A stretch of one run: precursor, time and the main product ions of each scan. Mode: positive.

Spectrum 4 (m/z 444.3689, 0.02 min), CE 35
over 50%: 50.9542, 156.1682, 216.8044, 284.1896

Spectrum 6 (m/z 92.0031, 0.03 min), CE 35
over 50%: 56.8435, 58.4091, 58.5802, 61.3828, 71.0172, 75.7003, 82.4104

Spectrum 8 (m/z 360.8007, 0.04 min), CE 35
over 50%: 51.8417, 72.9862, 94.5054, 149.7832, 175.4942, 200.5485, 285.1236, 287.5451

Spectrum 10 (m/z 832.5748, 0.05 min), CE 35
over 50%: 58.6110, 64.7360, 80.3241, 82.6629, 110.6342, 123.2346, 180.4543, 251.7021, 426.1950, 754.6448

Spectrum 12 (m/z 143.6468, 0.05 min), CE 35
over 50%: 50.8909, 52.8239, 57.7899, 61.2402, 66.3182, 70.9730, 114.8290

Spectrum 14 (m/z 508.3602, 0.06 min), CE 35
over 50%: 53.8141, 67.3179, 71.1349, 90.8496, 119.4182, 120.3934, 139.4080, 248.4839, 301.7455, 423.7578

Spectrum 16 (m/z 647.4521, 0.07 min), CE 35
over 50%: 60.0321, 74.0921, 184.0115, 519.1671

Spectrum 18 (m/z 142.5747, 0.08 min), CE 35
over 50%: 78.9401, 89.7909, 91.2535, 94.7270, 135.1261

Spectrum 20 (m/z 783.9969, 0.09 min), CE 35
over 50%: 390.3885, 476.0958, 639.8578, 691.7462

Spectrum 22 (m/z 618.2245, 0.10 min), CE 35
over 50%: 58.8910, 60.8892, 194.9637, 376.6789, 607.6238

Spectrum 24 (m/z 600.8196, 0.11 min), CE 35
over 50%: 58.3811, 58.9187, 61.4636, 62.9671, 74.7724, 82.1932, 564.3973

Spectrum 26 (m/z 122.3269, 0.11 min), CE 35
over 50%: 77.5173, 80.6958, 82.9003, 93.6289, 101.2377

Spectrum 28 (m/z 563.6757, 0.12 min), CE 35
over 50%: 130.0195, 132.1308, 175.8617, 336.9942, 478.3930, 513.4668

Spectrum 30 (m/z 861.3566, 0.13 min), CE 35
over 50%: 97.0695, 113.1144, 241.8119, 264.2711, 276.1267, 501.2528, 671.1631, 755.8124, 782.3854

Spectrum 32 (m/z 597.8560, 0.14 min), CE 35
over 50%: 105.0829, 150.9920, 169.8472, 308.2504

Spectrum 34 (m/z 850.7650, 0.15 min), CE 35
over 50%: 91.1287, 92.0491, 144.0481, 205.9781, 223.1657, 252.7713, 501.4992

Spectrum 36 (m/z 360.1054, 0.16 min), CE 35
over 50%: 81.0308, 94.6179, 97.7221, 98.0750, 134.2842

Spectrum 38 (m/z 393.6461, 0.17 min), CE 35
over 50%: 54.5063, 58.9730, 75.1130, 76.8203, 103.2158, 105.4865, 118.7862, 226.5359

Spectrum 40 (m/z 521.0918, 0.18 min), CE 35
over 50%: 58.1337, 64.1320, 158.5365, 284.5528, 345.6322

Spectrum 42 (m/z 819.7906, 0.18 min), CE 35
over 50%: 78.6693, 90.7930, 171.8475, 251.3252, 308.9604, 496.9600

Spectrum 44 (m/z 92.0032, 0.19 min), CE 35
over 50%: 50.0949, 50.1751, 75.6892

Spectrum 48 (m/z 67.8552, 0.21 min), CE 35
over 50%: 53.8945, 59.3662

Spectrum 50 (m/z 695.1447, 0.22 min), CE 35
over 50%: 65.9520, 215.1845, 360.7182, 395.2708

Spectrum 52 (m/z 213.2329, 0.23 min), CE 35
over 50%: 62.8903, 78.9931, 198.7694, 198.9990

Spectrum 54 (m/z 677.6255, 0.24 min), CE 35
over 50%: 66.0485, 87.9462, 107.8809, 148.9918, 389.1504, 516.1050, 517.5838

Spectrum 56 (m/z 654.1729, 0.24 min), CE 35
over 50%: 58.4706, 65.8987, 88.1687, 146.1289, 351.7383

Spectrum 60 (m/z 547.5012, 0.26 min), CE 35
over 50%: 56.9484, 75.0287, 203.2308, 410.1616, 513.5442

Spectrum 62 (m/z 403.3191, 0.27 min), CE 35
over 50%: 62.0189, 65.1398, 112.9877, 365.0633

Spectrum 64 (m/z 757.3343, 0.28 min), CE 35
over 50%: 73.0891, 90.1121, 262.9192, 381.0656, 393.0153, 406.9212, 636.3183

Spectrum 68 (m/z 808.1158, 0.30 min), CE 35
over 50%: 68.5210, 75.6392, 78.7116, 81.4574, 108.9373, 211.0857, 260.5603, 277.4536, 720.8534

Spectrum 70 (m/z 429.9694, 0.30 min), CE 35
over 50%: 55.8082, 57.2168, 58.6605, 59.2650, 65.1345, 66.9107, 75.2544, 82.5256, 84.2002, 86.1854, 95.8785, 100.6857, 108.2140, 160.2808, 339.4240

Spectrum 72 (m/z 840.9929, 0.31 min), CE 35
over 50%: 64.4452, 65.2667, 78.9057, 83.4485, 88.2662, 176.2658, 386.7304, 539.8831

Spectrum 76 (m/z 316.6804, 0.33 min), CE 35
over 50%: 50.8751, 72.1582, 86.2680

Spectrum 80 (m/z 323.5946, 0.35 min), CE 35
over 50%: 69.7832, 70.7250, 80.9544, 124.7959, 215.9424

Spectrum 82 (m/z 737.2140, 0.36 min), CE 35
over 50%: 51.5593, 56.2473, 57.1283, 63.3981, 89.2498, 98.0577, 108.5375, 125.2388, 189.9975, 206.5787, 273.2898, 279.5125

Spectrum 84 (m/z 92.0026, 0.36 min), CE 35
over 50%: 50.0314, 50.8010, 56.3181, 61.7590, 76.7501

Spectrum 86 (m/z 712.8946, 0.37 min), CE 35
over 50%: 52.5928, 75.9983, 80.5037, 133.2489

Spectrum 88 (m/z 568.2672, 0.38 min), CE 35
over 50%: 52.9906, 95.8684, 104.0190, 512.3532

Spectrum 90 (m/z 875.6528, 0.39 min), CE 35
over 50%: 184.0118, 286.7940, 365.1017, 571.9512, 627.1708

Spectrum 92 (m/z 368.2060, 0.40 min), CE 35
over 50%: 57.0370, 164.4732, 170.1980, 270.1990

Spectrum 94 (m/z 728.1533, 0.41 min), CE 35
over 50%: 223.9870, 338.1104, 506.0137, 579.7368, 624.0114

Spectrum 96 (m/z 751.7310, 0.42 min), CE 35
over 50%: 54.6766, 167.7336, 584.8325, 740.6332

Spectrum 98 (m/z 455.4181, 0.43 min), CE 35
over 50%: 153.0387, 266.2134, 401.2334, 429.5084

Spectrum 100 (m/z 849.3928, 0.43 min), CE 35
over 50%: 60.9242, 80.9458, 112.1384, 198.0737, 377.8054, 450.0170

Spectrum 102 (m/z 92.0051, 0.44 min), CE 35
over 50%: 51.1540, 68.1870, 70.7331, 82.1442

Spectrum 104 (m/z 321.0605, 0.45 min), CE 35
over 50%: 54.0014, 68.0537, 123.0240, 160.1562, 182.8601

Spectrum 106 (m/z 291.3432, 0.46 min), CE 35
over 50%: 55.4235, 58.6798, 73.7550, 83.8232, 84.7185, 237.4597

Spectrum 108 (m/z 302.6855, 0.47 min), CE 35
over 50%: 50.2042, 52.4954, 68.6956, 76.4649, 82.8327, 86.9211, 93.4887, 106.0346, 144.6782, 247.7018

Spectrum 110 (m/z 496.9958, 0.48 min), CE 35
over 50%: 56.7953, 57.5151, 58.2123, 62.0756, 62.2672, 62.5968, 73.6241, 75.1134, 75.9106, 84.7011, 162.3111, 308.4067

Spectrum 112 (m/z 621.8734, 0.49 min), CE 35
over 50%: 50.5244, 59.6876, 130.4142, 141.4891, 141.5001, 143.9239, 178.8514, 336.6293, 430.6009, 474.3518

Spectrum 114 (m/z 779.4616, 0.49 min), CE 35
over 50%: 65.9335, 79.0905, 267.8310, 389.1115, 463.8752, 719.5991

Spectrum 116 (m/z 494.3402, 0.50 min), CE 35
over 50%: 146.0634, 153.1564, 367.1257, 406.2950

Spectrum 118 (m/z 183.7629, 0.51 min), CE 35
over 50%: 50.5207, 57.3048, 62.4107, 62.5251, 68.6109, 71.5965, 109.9624, 114.4171, 117.4729, 124.3161, 126.4073, 162.9059

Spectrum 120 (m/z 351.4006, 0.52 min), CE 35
over 50%: 68.0637, 147.0804, 150.9585, 206.0287

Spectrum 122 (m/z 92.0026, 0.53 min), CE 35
over 50%: 51.4912, 54.7976, 68.0346

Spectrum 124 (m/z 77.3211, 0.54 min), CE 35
over 50%: 50.0116, 60.8144, 72.4324, 73.4316, 74.5712

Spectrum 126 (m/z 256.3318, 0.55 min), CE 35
over 50%: 55.7920, 57.9637, 58.1050, 62.2527, 136.6959, 191.7784

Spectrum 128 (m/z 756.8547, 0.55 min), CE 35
over 50%: 66.0398, 300.7472, 368.7673, 710.8766

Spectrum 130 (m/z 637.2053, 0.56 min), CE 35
over 50%: 53.8268, 138.4710, 146.0947, 179.7545, 237.2478, 397.8133

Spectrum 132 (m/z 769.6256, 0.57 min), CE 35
over 50%: 107.0500, 156.8651, 209.0094, 222.1833, 507.2556, 743.8774, 759.8310

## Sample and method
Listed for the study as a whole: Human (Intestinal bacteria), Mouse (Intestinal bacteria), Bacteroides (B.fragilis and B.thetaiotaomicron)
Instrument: Thermo Q-Exactive HF
This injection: time: 24 h; treatment: 13C-labelled inulin tracer; material: microbial cells; method: HILIC-HRMS; sample source: Human feces
Project: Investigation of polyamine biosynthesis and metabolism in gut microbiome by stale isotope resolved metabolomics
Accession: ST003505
